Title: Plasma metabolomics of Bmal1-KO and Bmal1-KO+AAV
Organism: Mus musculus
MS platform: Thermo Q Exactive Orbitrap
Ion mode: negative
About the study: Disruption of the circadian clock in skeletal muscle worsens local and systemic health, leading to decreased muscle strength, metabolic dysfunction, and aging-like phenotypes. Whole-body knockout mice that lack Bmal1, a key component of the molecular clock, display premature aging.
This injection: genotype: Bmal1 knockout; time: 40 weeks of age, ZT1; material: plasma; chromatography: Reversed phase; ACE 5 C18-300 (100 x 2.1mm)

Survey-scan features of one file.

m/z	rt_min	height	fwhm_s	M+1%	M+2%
259.129	7.27	5.0e5	2	13	3
308.966	7.28	2.0e5	4	8	-
220.064	7.28	1.5e5	3	11	-
224.054	7.28	1.0e5	2	-	-
156.067	7.29	9.1e5	2	8	-
357.082	7.29	6.7e5	2	18	3
240.978	7.29	5.7e5	4	8	5
253.119	7.29	3.4e5	2	13	-
93.034	7.29	2.2e5	4	7	-
368.971	7.29	1.8e5	3	16	10
379.064	7.29	1.0e5	2	17	-
315.072	7.29	3.2e5	2	16	-
175.097	7.29	2.1e5	2	9	-
285.005	7.29	1.8e5	4	9	-
217.017	7.29	6.2e5	2	9	5
158.978	7.29	4.0e5	85	-	-
252.037	7.29	1.2e5	2	13	-
377.108	7.31	3.0e5	2	16	3
90.027	7.31	1.4e5	12	-	-
331.103	7.31	1.1e5	2	16	-
198.077	7.31	1.0e5	2	10	-
262.033	7.32	2.1e5	2	11	-
245.012	7.32	2.1e5	2	10	5
329.030	7.32	5.1e5	3	10	13
334.140	7.33	1.1e5	2	-	-
179.035	7.33	1.5e5	3	11	-
189.077	7.35	2.0e5	2	9	-
335.038	7.36	9.8e4	3	15	-
313.056	7.36	7.3e5	3	15	2
216.981	7.36	3.8e5	3	8	-
345.107	7.36	1.5e5	3	17	-
137.024	7.36	1.3e5	3	-	-
157.050	7.37	1.8e5	3	7	-
215.033	7.38	6.3e5	1	-	-
102.956	7.38	3.4e5	19	-	-
225.061	7.38	2.7e5	1	-	-
248.960	7.38	2.2e5	36	-	-
217.029	7.38	1.8e5	1	-	-
343.994	7.38	1.4e5	1	-	-
92.928	7.38	1.3e5	1	-	-
104.954	7.38	1.3e5	14	-	-
180.899	7.38	9.6e4	1	-	-
175.097	7.39	1.2e5	3	11	-
142.051	7.39	2.2e5	3	7	-
359.098	7.39	1.1e5	2	21	-
258.041	7.40	6.0e5	3	9	3
227.997	7.40	1.8e5	3	10	4
326.029	7.40	1.0e5	3	15	-
324.072	7.40	4.0e5	2	17	2
153.019	7.42	3.5e5	3	7	-
228.033	7.43	7.8e5	3	10	5
272.060	7.43	1.4e5	3	16	-
294.057	7.43	1.3e5	3	12	-
216.041	7.43	9.8e4	3	-	-
285.145	7.43	9.5e4	2	13	-
99.045	7.45	4.1e5	3	6	-
143.035	7.45	2.0e5	4	7	-
167.032	7.45	9.5e4	4	-	-
331.060	7.46	1.9e5	2	14	8
249.007	7.46	1.3e5	3	-	-
96.969	7.46	9.8e4	20	-	-
246.991	7.47	7.3e5	4	10	4
128.035	7.47	1.1e5	3	-	-
281.112	7.47	3.8e5	3	13	3
176.002	7.47	1.1e5	3	-	-
228.087	7.48	3.3e5	2	12	-
261.007	7.48	2.2e5	2	10	5
215.032	7.49	2.7e5	1	-	-
343.994	7.49	9.8e4	1	-	-
368.168	7.49	2.5e5	2	19	5
276.054	7.49	1.2e5	2	14	-
203.997	7.50	3.1e5	3	7	4
335.134	7.50	9.5e4	3	20	-
204.981	7.50	9.5e4	3	-	-
148.044	7.51	1.1e5	2	-	-
260.150	7.51	2.4e5	2	14	-
401.108	7.51	1.0e5	3	21	-
125.024	7.52	1.5e5	3	7	-
324.072	7.53	4.0e5	2	14	3
278.106	7.53	1.5e5	2	15	-
232.155	7.53	1.4e5	2	-	-
344.132	7.53	1.3e5	3	14	-
157.012	7.53	6.0e5	20	-	-
87.045	7.53	2.9e5	2	4	-
188.093	7.53	2.2e5	2	8	-
144.103	7.53	2.0e5	2	9	-
201.038	7.53	1.9e5	4	7	-
276.145	7.53	1.6e5	2	15	-
155.033	7.53	1.3e5	2	-	-
224.999	7.53	1.2e5	18	-	-
173.039	7.54	7.9e5	2	6	5
241.069	7.54	3.5e5	3	10	-
281.100	7.54	2.0e5	3	12	-
259.013	7.54	1.1e5	5	10	-
265.030	7.54	2.2e5	5	10	-
187.014	7.54	1.7e5	5	7	32
365.135	7.55	2.0e5	3	19	-
368.153	7.55	1.1e5	3	25	-
189.077	7.56	1.7e5	2	9	-
175.061	7.56	3.5e5	3	9	-
88.003	7.57	1.0e5	14	-	-
252.978	7.58	8.6e5	3	10	5
255.051	7.58	6.4e5	2	13	2
320.966	7.58	1.3e5	2	11	-
273.095	7.59	1.5e5	2	12	-
179.046	7.60	1.0e5	2	-	-
239.009	7.61	3.7e5	3	-	-
215.032	7.61	2.4e5	1	-	-
90.027	7.62	1.4e5	8	-	-
72.992	7.62	1.0e5	2	-	-
190.054	7.62	1.0e5	3	-	-
173.082	7.62	9.4e4	7	-	-
204.030	7.62	2.5e5	2	18	-
409.080	7.62	1.9e5	2	18	10
203.032	7.62	1.0e5	3	-	-
151.040	7.62	5.1e5	3	8	-
163.040	7.62	4.3e5	2	9	-
363.108	7.62	3.6e5	2	19	4
266.028	7.62	3.4e5	3	9	-
135.045	7.62	3.0e5	2	6	-
311.008	7.62	1.9e5	2	10	-
401.063	7.62	1.5e5	2	25	-
241.006	7.62	1.2e5	3	-	-
271.020	7.62	9.9e4	3	-	-
317.025	7.63	6.6e5	3	11	2
293.078	7.63	2.6e5	2	17	-
265.012	7.63	1.1e5	2	14	-
242.049	7.63	4.0e5	2	11	5
293.124	7.63	2.5e5	2	14	-
282.989	7.63	6.9e5	2	10	4
293.064	7.63	3.4e5	3	15	-
154.015	7.64	1.4e5	3	11	-
123.045	7.65	1.9e5	2	9	-
189.113	7.65	1.3e5	3	11	-
235.072	7.66	1.6e5	3	12	-
215.033	7.66	5.3e5	1	-	-
190.928	7.66	4.3e5	3	4	-
146.938	7.66	3.7e5	3	-	-
180.973	7.66	3.4e5	37	-	-
160.842	7.66	3.1e5	1	-	-
162.839	7.66	3.0e5	1	-	-
180.900	7.66	1.8e5	1	-	-
217.029	7.66	1.7e5	1	-	-
343.994	7.66	1.5e5	1	-	-
170.871	7.66	1.2e5	1	-	-
231.931	7.66	1.1e5	37	12	-
132.868	7.66	1.0e5	63	-	-
164.836	7.66	9.7e4	1	-	-
216.981	7.67	1.9e5	3	8	-
289.093	7.67	9.6e4	3	12	-
411.126	7.68	1.5e5	2	21	-
104.954	7.68	9.7e4	6	-	-
220.065	7.69	4.2e5	3	11	4
102.956	7.69	2.8e5	6	-	-
208.061	7.69	1.6e5	2	-	-
351.085	7.69	2.4e5	3	16	29
291.099	7.69	1.3e5	2	14	-
405.140	7.69	1.1e5	3	19	-
203.092	7.70	1.1e5	3	9	-
139.022	7.70	3.2e5	3	7	-
227.002	7.70	2.9e5	3	11	5
249.007	7.70	1.8e5	3	9	5
183.012	7.70	1.7e5	3	8	11
242.943	7.70	1.4e5	37	5	-
230.996	7.71	7.2e5	3	9	4
175.984	7.71	3.5e5	4	4	9
285.134	7.71	3.5e5	3	16	-
201.038	7.73	1.4e5	1	-	-
199.059	7.74	7.1e5	1	7	-
290.063	7.74	1.8e5	2	11	-
243.085	7.74	1.6e5	1	-	-
342.076	7.74	2.9e5	1	18	-
254.012	7.74	2.6e5	2	13	-
256.080	7.74	1.9e5	2	-	-
215.997	7.74	1.6e5	3	-	-
152.035	7.74	1.3e5	3	-	-
336.059	7.74	1.4e5	5	-	-
307.984	7.74	1.2e5	1	-	-
264.060	7.75	3.9e5	4	16	34
196.061	7.75	3.7e5	1	11	-
220.082	7.75	3.3e5	3	-	-
234.080	7.75	3.2e5	2	-	-
216.124	7.75	1.5e5	1	-	-
302.088	7.75	9.7e4	2	-	-
306.101	7.75	3.7e5	2	17	-
253.071	7.75	2.3e5	2	-	-
451.166	7.75	1.9e5	3	33	-
282.989	7.75	1.8e5	2	-	-
254.065	7.75	1.1e5	2	-	-
272.059	7.75	5.5e5	2	9	-
338.091	7.75	2.4e5	2	-	-
88.988	7.75	2.2e5	11	-	-
503.179	7.75	1.8e5	3	32	-
187.097	7.75	1.5e5	3	-	-
232.975	7.75	1.1e5	3	-	-
664.281	7.75	1.0e5	2	63	-
206.407	7.75	9.5e4	2	-	-
293.124	7.76	4.8e5	2	15	-
75.030	7.76	1.6e5	1	-	-
129.019	7.76	1.3e5	4	-	-
